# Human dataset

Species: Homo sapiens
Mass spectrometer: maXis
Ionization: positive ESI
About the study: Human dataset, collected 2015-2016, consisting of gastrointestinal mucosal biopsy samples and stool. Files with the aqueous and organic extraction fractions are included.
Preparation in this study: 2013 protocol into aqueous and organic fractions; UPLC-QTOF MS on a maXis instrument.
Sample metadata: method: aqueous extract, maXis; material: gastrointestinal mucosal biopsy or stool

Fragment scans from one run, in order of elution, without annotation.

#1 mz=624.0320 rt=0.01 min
477.9880 5
540.0040 10
558.0142 4
622.0283 100

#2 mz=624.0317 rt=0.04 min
477.9866 5
540.0051 12
558.0134 4
622.0276 100

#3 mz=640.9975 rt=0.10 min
151.0184 16
152.0646 21
280.9466 18
298.1344 18
300.9968 21
311.0897 17
311.9397 19
331.2058 17
334.1461 20
393.9754 18
400.7354 16
413.1405 17
413.9702 20
416.9314 17
449.9271 23
455.9700 22
460.9868 16
477.8762 19
481.8303 16
488.8849 16
506.4525 21
518.0024 41
521.9811 18
526.5883 17
530.5919 26
545.1817 17
557.4997 16
577.1857 16
602.0193 100
603.0292 24
604.0467 18
619.9341 17
619.9737 29
637.9810 24
638.9954 24

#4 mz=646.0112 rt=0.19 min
180.9807 7
242.9907 11
246.9778 6
265.0005 7
276.9281 10
300.8587 7
319.1800 8
331.2095 8
339.2183 8
353.9563 9
356.9731 9
373.8827 9
390.9474 7
397.1618 7
398.9128 16
400.9785 12
436.8275 10
465.0809 10
465.7116 8
472.9943 7
486.8585 9
493.8922 10
509.8441 7
540.3597 6
553.4143 7
558.0026 8
569.5562 8
600.1935 7
602.0331 11
615.1566 6
622.0297 7
623.0258 7
630.1439 9
639.1433 8
643.4575 8
644.0095 100

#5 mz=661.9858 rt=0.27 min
112.8972 10
122.9250 23
165.9674 18
167.9648 13
181.9592 21
191.9854 10
195.9793 10
206.8869 28
212.8488 8
222.9938 6
223.0184 7
241.9641 12
245.9560 12
249.9277 8
252.0140 19
261.9281 100
262.9369 11
263.9276 14
274.8743 7
275.9480 8
280.8168 7
290.8472 33
292.8464 10
321.8839 9
322.9868 6
329.9128 31
335.8615 19
337.8542 10
345.8888 14
347.8818 21
348.8992 7
363.0104 8
374.9067 7
413.8672 7
468.9292 8
484.8893 7

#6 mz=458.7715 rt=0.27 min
122.9253 100
124.9229 21
206.8856 67
208.8870 10
252.0099 4
261.9310 7
290.8461 10

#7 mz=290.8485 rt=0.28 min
106.0657 4
122.9248 100
123.0658 4
124.9241 20
132.0998 7
133.0610 5
136.0971 4
144.1021 31
146.0950 13
146.1520 10
147.1581 5
158.0676 4
160.1318 16
161.1359 6
182.0854 4
186.0959 8
200.1019 7
206.8847 14
208.0132 6
208.8850 5
245.9475 5
272.1230 5
274.1250 7
289.1357 9

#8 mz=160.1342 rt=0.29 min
74.9528 4
101.0617 32
102.1046 5
102.8500 3
114.0675 3
114.0951 5
126.0956 5
132.0690 4
144.1008 5
158.1219 6
160.1339 100

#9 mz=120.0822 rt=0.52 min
89.0375 8
91.0557 14
92.0554 6
93.0594 4
101.0572 7
102.0486 19
103.0547 100
104.0567 22
104.1109 6
105.0533 7
107.0730 27
117.0623 5
118.0618 10
120.0822 18

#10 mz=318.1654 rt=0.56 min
110.0743 33
116.0694 30
128.0767 26
129.0658 30
136.0666 26
138.0920 43
142.0882 40
143.1195 33
144.0663 60
146.0953 31
173.1311 49
174.1125 34
175.1127 29
178.0922 30
180.0788 37
182.0877 34
183.1143 26
184.0338 30
184.0747 39
185.1617 48
198.0863 33
200.1014 54
200.1364 35
208.1007 30
211.0860 34
217.0925 36
217.1532 28
219.1308 29
230.1152 30
240.0980 27
256.1226 35
259.1360 30
272.1235 55
274.1435 26
316.1240 36
318.1634 100

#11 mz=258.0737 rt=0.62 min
95.0536 49
100.0748 43
101.0603 53
106.0634 46
119.0494 45
121.0634 54
122.0683 41
123.0447 65
124.0836 43
126.0547 59
138.0585 51
138.0945 44
140.1109 74
142.0847 45
145.0801 45
146.0941 71
147.0903 62
166.0870 64
170.0813 78
175.0878 42
178.0600 100
185.1012 46
187.0904 48
194.1155 45
196.0986 62
196.1492 63
197.1288 56
210.1171 70
214.1227 42
216.0958 42
221.1270 45
238.1148 50
240.1003 47
242.1489 90
243.1320 45
256.1183 52

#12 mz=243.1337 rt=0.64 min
94.0672 33
100.0779 37
103.0546 35
108.0445 67
109.0524 39
112.0556 30
122.0610 29
123.0445 100
124.0396 42
126.0977 30
132.0747 41
134.0602 28
136.0881 29
138.0588 53
139.0980 35
140.1424 32
141.1017 98
142.0492 52
144.1019 33
149.0820 44
150.1005 43
152.0717 30
157.0755 30
162.0553 29
164.0867 34
166.0841 28
175.1205 35
178.0939 62
182.0745 35
186.0986 76
197.1284 39
198.0831 30
206.0905 42
224.0968 40
241.1526 44
243.1307 70

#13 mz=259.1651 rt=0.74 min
100.0774 13
101.0605 15
102.0566 11
108.0456 9
110.9933 11
114.0657 9
132.0806 10
132.1013 12
136.0752 9
139.0556 9
142.0578 9
143.1177 11
146.0921 13
150.0476 10
152.1149 10
156.1003 10
158.0948 19
159.0925 12
169.0815 10
170.0802 14
175.0862 13
186.0926 11
188.1047 12
194.0732 9
197.1283 11
198.0897 21
200.1069 14
200.1270 14
211.1132 9
213.1228 9
214.1421 9
215.0827 11
222.0702 9
242.0749 9
257.1515 12
259.1648 100

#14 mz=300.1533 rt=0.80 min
101.0621 30
109.0774 27
114.0501 24
126.0913 43
135.0951 29
140.0726 28
140.1057 30
142.0865 29
144.1019 57
148.0762 49
151.0828 35
152.0680 38
154.0954 32
155.0806 32
156.0741 29
164.0765 41
166.0850 40
184.1050 32
185.0814 31
194.0810 24
198.1029 24
200.1022 28
207.1097 46
208.1074 27
209.1263 27
211.1105 27
218.0797 34
220.1056 51
222.0734 31
234.1160 26
240.0925 25
241.1489 31
264.1312 63
282.1451 53
298.1808 25
300.1532 100

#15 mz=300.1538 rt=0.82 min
101.0618 30
109.0800 30
120.0817 30
122.0619 32
124.0941 34
126.0919 37
142.0616 36
144.1084 29
151.0871 31
152.0466 50
152.1066 24
154.0943 27
156.1351 29
162.0546 28
178.0873 37
179.0835 31
182.0913 38
183.1095 28
190.0847 26
194.0835 43
195.1135 29
196.1090 33
200.0961 38
208.1050 32
209.1278 49
211.1085 45
218.0857 28
220.1068 49
222.0762 32
243.1250 25
246.1191 35
264.1330 59
271.1354 25
282.1422 38
283.1392 58
300.1553 100

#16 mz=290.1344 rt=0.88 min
101.0613 22
107.0509 53
110.0700 20
119.0562 22
121.0781 22
137.0628 20
143.1162 30
146.0939 47
147.0456 21
152.0695 30
154.0858 24
159.0917 21
176.0694 21
178.0989 39
179.1040 26
186.0989 69
189.1205 27
195.0786 20
196.1073 22
197.0949 31
198.0926 21
200.0724 21
200.1022 25
204.0642 22
225.1027 65
230.1249 32
244.0978 25
246.1187 34
271.1069 51
272.1138 22
273.1204 22
274.1207 30
275.1157 48
279.0829 21
288.1201 20
290.1366 100

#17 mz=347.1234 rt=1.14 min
123.0489 19
139.0861 21
140.0508 17
150.0941 19
152.0377 18
154.0441 18
154.0837 18
163.0383 48
166.0986 21
167.0807 100
168.0824 24
171.0696 23
172.0744 21
177.1017 20
184.0720 21
185.0803 24
186.0872 26
189.0731 17
189.1020 17
200.0743 44
207.1147 18
209.1233 23
210.0694 19
229.1526 18
231.1159 18
256.0946 50
258.0762 18
273.1215 79
285.1319 45
286.1337 19
301.1096 23
327.1556 20
330.1028 18
331.1047 21
345.1739 69
347.1195 25

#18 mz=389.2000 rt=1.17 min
123.0456 12
126.0927 13
140.0680 14
146.0223 10
152.0690 27
156.1055 14
162.0529 14
164.0743 12
167.0774 12
173.0630 13
180.0583 11
182.0908 14
185.0980 11
188.0922 18
190.0872 11
191.1161 15
195.0263 12
197.1259 22
198.1120 19
210.0758 12
212.1161 20
226.1148 12
227.0583 10
230.1163 18
245.1001 11
252.0631 12
288.1234 10
298.1581 16
299.1699 70
332.1340 11
344.1212 15
345.1831 12
347.1155 11
370.1578 11
387.1866 13
389.2009 100

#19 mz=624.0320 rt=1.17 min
477.9865 5
540.0034 10
622.0284 100

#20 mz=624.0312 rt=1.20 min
477.9871 4
540.0034 10
622.0286 100

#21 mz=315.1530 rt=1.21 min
114.0655 41
125.0711 24
126.0933 60
136.0752 44
140.0767 24
142.0801 32
149.0320 24
150.0536 26
151.0839 29
152.0725 30
153.0555 28
160.9897 33
162.0944 23
170.1534 25
173.1280 65
179.0026 25
181.1346 26
184.0046 52
192.1009 61
202.0139 33
208.0950 62
209.1645 35
210.0750 28
215.1447 26
223.1131 25
224.0966 35
236.0906 49
254.1049 36
260.0907 25
267.1325 26
268.1254 26
271.1590 66
297.1483 25
298.1199 33
313.1435 42
313.1722 100

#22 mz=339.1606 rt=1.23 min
107.0492 35
122.0597 33
136.0766 100
137.0739 35
158.9838 34
161.0715 33
163.0890 44
164.0705 86
164.1100 43
166.0867 42
167.0825 38
172.0723 33
175.0857 33
178.0839 36
181.0962 43
182.0783 42
191.1195 37
193.0936 69
205.0473 41
207.1138 36
208.0964 34
212.0990 35
217.1319 48
220.1053 45
221.0917 78
239.1034 43
241.1200 43
246.1125 34
263.1403 35
275.1346 33
276.1372 37
293.1423 51
321.1524 39
323.1562 41
337.1497 36
337.1791 40

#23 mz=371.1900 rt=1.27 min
112.0797 4
124.0361 4
140.0704 5
145.0154 6
147.0745 6
164.1085 5
165.0645 6
166.0834 5
190.0896 4
191.0637 4
194.0890 5
195.0083 4
198.1132 5
207.1098 4
208.0917 7
216.1041 6
225.1161 5
227.0975 5
231.0191 5
231.1179 4
232.1086 4
235.1197 4
236.0958 4
242.1097 5
247.0572 5
253.1295 4
268.1253 4
270.1293 4
271.1379 11
283.1365 8
311.1667 8
352.1733 5
353.1815 7
369.1724 8
369.1992 6
371.1903 100

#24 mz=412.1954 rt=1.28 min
128.0691 29
129.1049 20
136.0661 20
136.0746 27
151.0881 26
162.0623 20
166.0803 20
179.0576 20
196.1015 34
198.0890 24
198.1135 21
203.0748 22
205.0929 24
206.0806 19
206.1263 23
211.1401 21
215.0511 21
223.0138 19
232.9884 19
234.0763 81
249.1252 19
250.1246 19
261.1188 21
264.1281 20
266.1489 19
276.0875 19
278.1125 22
281.0919 25
287.1402 21
301.1111 23
316.1518 27
322.1736 26
336.1317 22
393.1586 21
394.1800 30
412.1970 100

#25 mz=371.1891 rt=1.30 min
101.0582 5
121.0641 4
128.0680 4
146.0680 4
147.0777 4
151.0836 4
156.0688 4
163.0910 4
164.0668 4
167.0321 4
169.0967 4
182.0942 5
187.1098 4
190.0814 5
191.0730 5
200.0999 10
208.0966 6
210.0772 4
214.0542 4
216.1042 4
226.1041 4
228.0953 6
239.1458 5
242.1098 5
250.1152 5
258.1090 4
268.1272 4
279.1426 4
282.1424 4
283.1344 8
291.1430 6
311.1685 9
353.1823 4
355.1986 5
369.1901 9
371.1916 100

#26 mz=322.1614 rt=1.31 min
101.0584 18
110.0682 30
117.0671 18
117.0857 18
120.0815 30
125.0727 22
127.0050 28
129.0701 18
133.0600 19
145.0250 21
152.0818 20
153.0405 19
156.1018 18
163.0215 18
172.0951 32
178.1175 21
179.1171 19
190.1053 42
200.1057 20
203.0907 44
206.1081 21
207.1120 19
207.1451 18
218.1046 18
222.1107 18
225.1216 39
230.0572 17
246.1121 17
276.1271 19
278.1204 17
286.1422 18
303.1453 17
304.1593 20
320.1397 18
320.1673 29
322.1653 100

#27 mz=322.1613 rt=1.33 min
94.0692 22
110.0684 20
115.0523 24
117.0694 19
120.0803 32
125.0707 33
130.0885 22
136.0764 20
141.0676 18
146.0835 19
156.0978 24
159.0914 21
160.0959 19
161.1084 19
164.0753 38
166.0869 20
172.0963 23
173.0597 19
177.0506 23
179.1167 30
190.1080 27
200.0958 25
202.1020 19
203.0894 25
207.1458 20
212.0750 21
216.1005 20
222.0997 43
225.1174 54
234.1289 23
235.1487 18
258.1460 57
276.1631 40
304.1175 41
306.1458 20
322.1624 100

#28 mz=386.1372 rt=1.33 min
110.0734 11
112.0752 11
126.0565 11
140.0542 13
144.0818 17
144.1046 12
146.0900 11
151.0226 18
152.0684 14
154.0856 14
156.1008 18
162.0564 12
164.1079 13
165.0579 10
179.0301 13
179.0696 16
179.0901 12
183.9945 10
196.0892 11
200.1023 12
207.1124 12
225.1170 11
227.0530 13
234.0634 11
234.1199 10
270.0756 12
271.1082 11
297.1160 11
299.1714 31
367.1861 11
368.1290 16
368.1861 11
370.1645 11
384.1534 11
384.2094 13
386.1346 100

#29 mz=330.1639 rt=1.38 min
101.0589 32
107.0512 26
110.0758 30
111.0568 47
112.0510 25
121.0641 25
136.0785 33
137.0569 38
142.0844 28
149.1109 25
151.0862 58
163.0367 27
164.1070 24
165.0224 27
166.0872 69
168.1011 24
170.0944 24
180.0773 100
181.0449 28
184.0997 26
187.1431 36
194.1173 24
195.1140 26
197.1346 26
198.0863 46
199.0786 26
210.1100 69
211.1164 45
229.1207 38
230.1181 30
271.1147 29
280.1278 51
283.1746 33
298.1376 71
328.1355 31
328.1855 29

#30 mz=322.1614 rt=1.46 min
107.0618 21
108.0404 6
109.0745 6
125.0684 7
133.0640 6
135.0879 5
138.0934 7
141.0737 5
145.0811 6
147.0474 6
149.0590 7
156.0763 5
156.1024 10
158.0930 6
166.0917 6
175.0825 6
177.0690 6
189.1041 13
190.1068 6
191.0819 6
193.1030 10
198.1080 6
204.1128 6
207.1124 100
208.1121 9
210.0766 6
218.0743 5
225.1195 10
246.1150 6
247.1405 6
258.1438 7
274.1517 10
287.1302 6
307.1250 7
320.1758 7
322.1641 14
